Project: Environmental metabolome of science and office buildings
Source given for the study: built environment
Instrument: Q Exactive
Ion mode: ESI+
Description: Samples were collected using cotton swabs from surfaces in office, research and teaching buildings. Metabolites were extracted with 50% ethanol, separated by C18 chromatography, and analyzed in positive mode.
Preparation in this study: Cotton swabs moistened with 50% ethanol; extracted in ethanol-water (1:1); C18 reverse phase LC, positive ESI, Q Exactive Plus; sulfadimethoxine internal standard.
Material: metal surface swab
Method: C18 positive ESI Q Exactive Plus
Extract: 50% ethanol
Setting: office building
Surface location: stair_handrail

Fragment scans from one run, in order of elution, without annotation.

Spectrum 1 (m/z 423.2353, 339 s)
[57.034]=44 / [59.049]=29 / [67.054]=55 / [69.070]=43 / [81.070]=76 / [83.085]=31 / [93.070]=49 / [95.049]=31 / [95.086]=62 / [97.065]=31 / [101.060]=56 / [107.086]=44 / [109.101]=67 / [119.085]=32 / [121.040]=80 / [121.101]=34 / [133.101]=32 / [195.100]=69 / [251.125]=64 / [404.263]=66 / [405.273]=37 / [423.233]=999

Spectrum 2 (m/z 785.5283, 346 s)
[268.263]=999 / [269.267]=115 / [371.326]=120

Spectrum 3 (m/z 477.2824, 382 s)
[57.070]=17 / [59.049]=16 / [67.054]=16 / [69.070]=21 / [81.070]=34 / [83.085]=23 / [89.060]=17 / [93.070]=19 / [95.085]=33 / [97.101]=16 / [99.044]=21 / [101.060]=24 / [107.085]=21 / [109.101]=27 / [111.044]=19 / [115.075]=15 / [121.101]=18 / [125.096]=22 / [147.117]=15 / [161.096]=16 / [441.286]=17 / [477.280]=999

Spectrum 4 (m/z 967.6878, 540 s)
[87.044]=7 / [89.060]=10 / [101.060]=6 / [117.091]=5 / [133.086]=6 / [967.687]=999

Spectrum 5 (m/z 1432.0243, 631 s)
[1432.022]=999

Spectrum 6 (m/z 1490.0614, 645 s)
[1490.065]=999

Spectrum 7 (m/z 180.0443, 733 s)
[56.965]=969 / [70.942]=35 / [72.937]=47 / [97.991]=590 / [98.961]=75 / [111.968]=175 / [113.964]=264 / [116.002]=317 / [116.972]=999 / [129.979]=85 / [131.974]=119 / [134.012]=33 / [139.018]=117 / [139.964]=55 / [139.988]=790 / [147.044]=45 / [148.962]=47 / [152.995]=35 / [154.990]=65 / [155.974]=35 / [157.974]=81 / [171.978]=31
